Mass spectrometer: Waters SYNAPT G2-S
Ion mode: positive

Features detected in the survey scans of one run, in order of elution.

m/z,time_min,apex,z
147.092,13.02,4.5e2,-
163.123,13.02,3.4e2,-
285.131,13.02,3.3e2,-
182.094,13.02,3.2e2,-
153.114,13.02,3.1e2,-
126.067,13.02,2.3e2,-
176.118,13.10,5.8e2,-
168.113,13.10,4.9e2,-
227.126,13.10,3.7e2,-
232.152,13.10,2.5e2,-
177.102,13.10,2.3e2,-
138.103,13.16,1.2e3,-
107.060,13.16,7.4e2,-
239.090,13.16,3.9e2,-
190.133,13.16,3.5e2,-
122.071,13.16,3.4e2,-
245.135,13.16,3.2e2,-
283.225,13.16,2.8e2,-
144.982,13.24,4.4e3,-
229.141,13.24,4.2e3,-
105.954,13.24,3.8e3,-
247.166,13.24,2.4e3,-
375.213,13.24,2.3e3,-
146.980,13.24,1.8e3,-
290.074,13.24,1.1e3,-
139.915,13.24,1.0e3,-
360.242,13.24,9.9e2,-
162.102,13.24,9.1e2,-
259.914,13.24,8.0e2,-
315.177,13.24,7.2e2,-
249.049,13.24,6.4e2,-
335.124,13.24,6.2e2,-
136.088,13.24,5.3e2,-
449.199,13.24,5.2e2,-
191.129,13.24,5.2e2,-
123.941,13.24,5.0e2,-
572.835,13.24,4.9e2,-
151.097,13.24,4.2e2,-
179.129,13.24,4.1e2,-
223.875,13.24,4.0e2,-
495.823,13.24,3.6e2,-
430.243,13.24,3.6e2,-
277.103,13.24,2.9e2,-
377.211,13.24,2.8e2,-
158.964,13.29,3.3e3,-
125.082,13.29,2.9e3,-
128.143,13.29,2.7e3,-
232.896,13.29,1.9e3,-
213.111,13.29,1.5e3,-
122.096,13.29,1.1e3,-
494.805,13.29,1.1e3,-
110.071,13.29,1.1e3,-
100.112,13.29,9.8e2,-
808.737,13.29,9.2e2,-
178.123,13.29,8.2e2,-
836.744,13.29,7.3e2,-
631.108,13.29,7.2e2,1
185.114,13.29,6.9e2,-
148.112,13.29,6.8e2,-
108.080,13.29,6.7e2,-
464.859,13.29,6.7e2,-
479.850,13.29,6.6e2,-
292.072,13.29,5.7e2,-
615.822,13.29,5.2e2,-
290.847,13.29,4.9e2,-
139.086,13.29,4.8e2,-
207.124,13.29,4.4e2,-
496.804,13.29,4.4e2,-
156.080,13.29,4.3e2,-
190.108,13.29,3.8e2,-
740.742,13.29,3.4e2,-
241.177,13.29,2.6e2,-
194.117,13.35,3.7e3,-
216.923,13.35,8.3e2,-
726.776,13.35,6.7e2,-
144.081,13.35,6.6e2,-
122.964,13.49,3.5e3,-
156.890,13.49,2.6e3,-
108.961,13.49,2.4e3,-
241.884,13.49,2.2e3,1
133.064,13.49,1.5e3,-
197.916,13.49,1.4e3,-
113.940,13.49,1.2e3,-
154.967,13.49,9.3e2,-
225.911,13.49,8.9e2,-
258.863,13.49,8.6e2,-
127.956,13.49,6.9e2,-
105.963,13.49,6.0e2,-
138.963,13.49,5.5e2,-
177.957,13.49,5.5e2,-
131.930,13.57,2.9e3,-
139.963,13.57,6.3e2,-
132.955,13.57,4.4e2,-
244.916,13.57,4.3e2,-
118.065,13.57,4.1e2,-
230.867,13.57,3.5e2,-
116.975,13.63,1.4e3,-
111.968,13.63,1.2e3,-
115.979,13.63,6.8e2,-
160.964,13.63,6.2e2,-
214.384,13.63,4.1e2,-
138.960,13.71,6.8e2,-
258.885,13.71,6.7e2,-
127.978,13.71,4.3e2,-
114.961,13.71,3.9e2,-
220.112,13.71,3.2e2,-
192.922,13.76,2.3e3,-
247.892,13.76,1.6e3,-
201.887,13.76,1.4e3,-
279.864,13.76,1.1e3,1
246.861,13.76,8.3e2,-
217.860,13.76,7.4e2,-
136.463,13.76,7.2e2,-
193.930,13.76,6.9e2,-
186.956,13.76,6.2e2,-
149.957,13.76,5.8e2,-
361.820,13.76,5.4e2,-
227.887,13.76,4.2e2,-
173.869,13.76,4.0e2,-
173.930,13.76,3.9e2,-
290.858,13.76,3.8e2,-
220.931,13.76,3.6e2,-
277.889,13.76,3.3e2,-
168.916,13.76,3.2e2,-
137.947,13.76,2.8e2,-
155.961,13.76,2.7e2,-
185.928,13.76,2.5e2,-
158.002,13.76,2.1e2,-
159.957,13.82,3.5e3,-
142.966,13.82,3.3e3,-
114.971,13.82,2.5e3,-
262.857,13.82,2.5e3,-
172.977,13.82,1.8e3,-
131.951,13.82,1.7e3,-
275.887,13.82,1.6e3,-
303.883,13.82,1.2e3,-
135.992,13.82,1.1e3,-
392.814,13.82,8.4e2,-
411.755,13.82,8.1e2,1
322.889,13.82,7.0e2,-
367.825,13.82,5.0e2,-
222.959,13.82,4.9e2,-
177.901,13.82,4.7e2,-
453.783,13.82,3.9e2,-
197.900,13.82,3.5e2,-
104.959,13.82,3.3e2,-
323.830,13.82,3.3e2,-
181.414,13.82,3.2e2,-
408.786,13.82,3.2e2,-
220.924,13.82,3.2e2,-
229.886,13.82,2.9e2,-
119.088,13.82,1.6e2,-
117.935,13.90,3.7e3,-
158.961,13.90,3.5e3,-
112.956,13.90,3.4e3,-
130.966,13.90,3.4e3,-
208.944,13.90,3.0e3,-
191.940,13.90,2.7e3,-
167.917,13.90,2.6e3,-
145.929,13.90,1.1e3,-
234.862,13.90,1.0e3,1
276.884,13.90,9.0e2,-
149.906,13.90,6.8e2,-
228.887,13.90,6.6e2,-
172.862,13.90,6.5e2,-
150.914,13.90,5.6e2,-
185.893,13.90,4.4e2,-
293.856,13.90,4.4e2,-
110.961,13.90,3.6e2,-
128.970,13.90,2.9e2,-
210.928,13.90,2.7e2,-
221.912,13.90,2.7e2,-
226.394,13.90,2.6e2,-
189.945,13.90,2.0e2,-
469.793,13.90,1.9e2,-
285.844,13.90,1.8e2,-
302.784,13.90,1.6e2,-
236.938,13.95,4.0e3,-
124.956,13.95,1.2e3,-
101.940,13.95,1.2e3,-
219.897,13.95,5.8e2,-
192.933,13.95,4.5e2,-
269.917,13.95,3.7e2,-
390.814,13.95,3.4e2,-
308.859,13.95,3.3e2,-
295.836,13.95,3.3e2,-
325.867,13.95,3.0e2,-
425.782,13.95,2.8e2,-
267.371,13.95,2.7e2,-
334.819,13.95,1.9e2,-
218.867,14.03,9.0e2,-
219.929,14.03,7.2e2,-
255.875,14.03,5.7e2,-
255.943,14.03,5.2e2,-
343.809,14.03,5.1e2,-
178.910,14.03,3.8e2,-
280.865,14.03,3.8e2,-
136.921,14.03,3.7e2,-
149.927,14.03,3.3e2,-
174.938,14.03,3.2e2,-
